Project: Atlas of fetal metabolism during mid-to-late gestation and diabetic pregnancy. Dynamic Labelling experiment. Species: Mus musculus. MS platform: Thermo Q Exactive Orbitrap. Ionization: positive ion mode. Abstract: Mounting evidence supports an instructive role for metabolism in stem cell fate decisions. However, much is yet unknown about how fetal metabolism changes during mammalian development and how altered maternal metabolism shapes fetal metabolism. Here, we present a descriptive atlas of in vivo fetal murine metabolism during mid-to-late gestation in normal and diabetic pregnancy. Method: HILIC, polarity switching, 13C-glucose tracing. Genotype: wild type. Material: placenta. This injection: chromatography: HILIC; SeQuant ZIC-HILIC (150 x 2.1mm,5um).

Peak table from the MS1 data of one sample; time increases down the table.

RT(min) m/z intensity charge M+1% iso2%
3.14 234.9815 5.4e3 - - -
3.20 113.0708 1.5e4 - - -
3.20 283.1023 1.2e4 - - -
3.20 180.0873 9.0e3 - - -
3.20 232.1655 6.2e3 - - -
3.20 245.0943 5.7e3 - - -
3.20 253.0922 5.0e3 - - -
3.20 334.1106 4.6e3 - - -
3.20 205.1178 4.5e3 - - -
3.20 234.0886 4.1e3 - - -
3.26 160.1326 4.8e4 - - -
3.26 113.0344 4.1e4 - - -
3.26 112.1087 3.2e4 - - -
3.26 192.0860 1.5e4 - - -
3.26 146.0807 1.4e4 - - -
3.26 310.1635 1.1e4 - - -
3.26 166.0921 8.6e3 - - -
3.26 214.0635 7.8e3 - - -
3.26 251.9879 6.0e3 - - -
3.26 214.1429 4.8e3 - - -
3.26 314.1776 4.1e3 - - -
3.26 191.1635 4.0e3 - - -
3.26 133.0685 4.0e3 - - -
3.31 156.9979 2.6e4 - - -
3.31 166.0799 1.0e4 - - -
3.31 406.2008 6.5e3 - - -
3.31 461.9687 4.4e3 - - -
3.31 294.0991 4.1e3 - - -
3.31 105.0699 3.7e3 - - -
3.37 88.0759 7.5e4 - - -
3.37 269.0998 3.0e4 - - -
3.37 250.0417 2.7e4 - - -
3.37 268.0877 1.5e4 - - -
3.37 479.1892 1.3e4 - - -
3.37 316.0131 1.3e4 - - -
3.37 268.1175 1.2e4 - - -
3.37 356.0051 1.2e4 - - -
3.37 180.0319 1.1e4 - - -
3.37 290.0844 1.0e4 - - -
3.37 421.9765 9.7e3 - - -
3.37 156.0650 5.5e3 - - -
3.37 233.1506 4.9e3 - - -
3.42 231.0831 1.9e4 - - -
3.42 120.0760 1.5e4 - - -
3.42 271.1130 8.5e3 - - -
3.42 357.9875 5.7e3 - - -
3.42 280.0890 5.6e3 - - -
3.42 197.1531 4.8e3 - - -
3.42 96.0785 3.6e3 - - -
3.48 372.0759 1.4e4 - - -
3.48 252.0529 1.1e4 - - -
3.48 258.1073 8.5e3 - - -
3.48 152.0701 5.9e3 - - -
3.48 290.8828 5.3e3 - - -
3.48 161.1360 4.9e3 - - -
3.48 260.1479 3.8e3 - - -
3.53 256.1168 4.2e4 1 14 -
3.53 120.0655 3.1e4 - - -
3.53 361.1376 1.1e4 - - -
3.53 257.1120 9.4e3 - - -
3.53 135.0025 7.3e3 - - -
3.53 275.1089 6.5e3 - - -
3.53 72.0448 6.0e3 - - -
3.53 179.1254 5.1e3 - - -
3.53 119.0351 5.0e3 - - -
3.53 369.0214 4.4e3 - - -
3.58 126.0659 3.1e4 - - -
3.58 328.0945 1.5e4 - - -
3.58 98.9843 8.7e3 - - -
3.58 226.0677 8.0e3 - - -
3.64 137.0586 1.1e4 - - -
3.64 223.0116 7.3e3 - - -
3.64 201.0298 6.6e3 - - -
3.64 235.1686 6.1e3 - - -
3.64 213.1590 5.2e3 - - -
3.64 226.1064 5.2e3 - - -
3.64 193.1580 4.5e3 - - -
3.69 274.1636 4.9e4 - - -
3.69 179.0479 4.5e4 - - -
3.69 139.0497 4.1e4 - - -
3.69 192.1012 1.5e4 - - -
3.69 319.1385 1.3e4 - - -
3.69 164.0371 1.0e4 - - -
3.69 139.0419 8.7e3 - - -
3.69 118.0497 8.6e3 - - -
3.69 186.0754 8.4e3 - - -
3.69 215.1383 8.3e3 - - -
3.69 330.0581 7.0e3 - - -
3.69 226.9036 6.9e3 - - -
3.69 85.0763 5.8e3 - - -
3.69 121.0282 5.8e3 - - -
3.69 244.9316 5.1e3 - - -
3.69 112.1199 4.9e3 - - -
3.69 184.9193 4.4e3 - - -
3.69 401.2457 4.1e3 - - -
3.75 95.0857 8.1e4 - - -
3.75 204.0431 3.7e4 - - -
3.75 112.1080 3.7e4 - - -
3.75 162.0212 3.1e4 - - -
3.75 150.1121 2.9e4 - - -
3.75 206.1016 2.3e4 - - -
3.75 74.0605 2.2e4 - - -
3.75 125.0820 1.8e4 - - -
3.75 218.1268 1.6e4 - - -
3.75 80.9481 1.0e4 - - -
3.75 227.1129 9.5e3 - - -
3.75 171.0620 8.7e3 - - -
3.75 228.0834 8.5e3 - - -
3.75 221.1479 8.3e3 - - -
3.75 108.0808 7.5e3 - - -
3.75 266.9134 6.5e3 - - -
3.75 344.2262 4.5e3 - - -
3.80 228.0969 6.4e4 - - -
3.80 160.1209 5.5e4 - - -
3.80 131.0486 5.1e4 - - -
3.80 197.9801 4.5e4 - - -
3.80 158.1076 3.2e4 - - -
3.80 158.0811 2.9e4 - - -
3.80 181.0520 2.2e4 - - -
3.80 362.0843 2.0e4 - - -
3.80 284.2934 1.8e4 - - -
3.80 218.1459 1.7e4 - - -
3.80 275.0738 1.3e4 - - -
3.80 76.0397 1.3e4 - - -
3.80 113.1183 9.3e3 - - -
3.80 231.1069 7.5e3 - - -
3.80 112.0991 6.6e3 - - -
3.80 244.0887 5.7e3 - - -
3.80 165.0905 5.5e3 - - -
3.80 83.0858 5.4e3 - - -
3.80 140.9585 5.1e3 - - -
3.80 153.1381 3.8e3 - - -
3.86 226.0812 8.2e4 - - -
3.86 190.0855 8.0e4 - - -
3.86 107.0492 5.7e4 - - -
3.86 235.0794 5.0e4 - - -
3.86 248.0631 5.0e4 - - -
3.86 121.0778 4.8e4 - - -
3.86 146.1171 4.7e4 - - -
3.86 209.0679 4.0e4 - - -
3.86 161.0915 3.0e4 - - -
3.86 212.1027 2.8e4 - - -
3.86 241.0783 2.8e4 - - -
3.86 255.1328 2.7e4 - - -
3.86 217.1173 2.6e4 - - -
3.86 115.0631 2.6e4 - - -
3.86 159.0646 2.2e4 - - -
3.86 158.1277 2.2e4 - - -
3.86 267.1327 2.2e4 - - -
3.86 158.1296 1.7e4 - - -
3.86 188.0536 1.5e4 - - -
3.86 201.0862 1.4e4 - - -
3.86 160.0961 1.4e4 - - -
3.86 156.0764 1.4e4 - - -
3.86 219.1737 1.3e4 - - -
3.86 264.0369 1.3e4 - - -
3.86 110.0601 1.2e4 - - -
3.86 121.0645 1.1e4 - - -
3.86 81.0173 1.1e4 - - -
3.86 188.0911 1.1e4 - - -
3.86 253.1282 1.1e4 - - -
3.86 228.1224 1.1e4 - - -
3.86 105.0699 1.1e4 - - -
3.86 162.0131 1.0e4 - - -
3.86 163.0415 9.6e3 - - -
3.86 291.0476 9.5e3 - - -
3.86 310.1382 9.2e3 - - -
3.86 177.0540 8.8e3 - - -
3.86 325.1523 8.6e3 - - -
3.86 152.0562 8.2e3 - - -
3.86 170.0919 8.1e3 - - -
3.86 258.2781 7.5e3 - - -
3.86 198.1119 7.4e3 - - -
3.86 186.0867 7.1e3 - - -
3.86 283.1737 6.2e3 - - -
3.86 124.1118 5.7e3 - - -
3.86 93.0700 5.2e3 - - -
3.91 219.0967 8.1e4 1 22 -
3.91 198.0866 7.3e4 - - -
3.91 187.1070 4.8e4 - - -
3.91 230.1377 3.9e4 - - -
3.91 136.0478 3.1e4 - - -
3.91 319.1928 2.0e4 - - -
3.91 113.0345 1.9e4 - - -
3.91 320.0951 1.5e4 - - -
3.91 158.0967 1.4e4 - - -
3.91 269.0731 1.2e4 - - -
3.91 192.1376 1.1e4 - - -
3.91 158.1020 9.7e3 - - -
3.91 421.1711 8.1e3 - - -
3.91 162.0538 6.7e3 - - -
3.96 189.0725 3.8e4 - - -
3.96 222.1066 1.3e4 - - -
3.96 212.0738 1.2e4 - - -
3.96 227.1379 8.4e3 - - -
3.96 100.0394 8.0e3 - - -
3.96 215.1018 6.1e3 - - -
3.96 72.0812 5.3e3 - - -
4.01 159.1141 5.4e4 - - -
4.01 298.1132 3.1e4 - - -
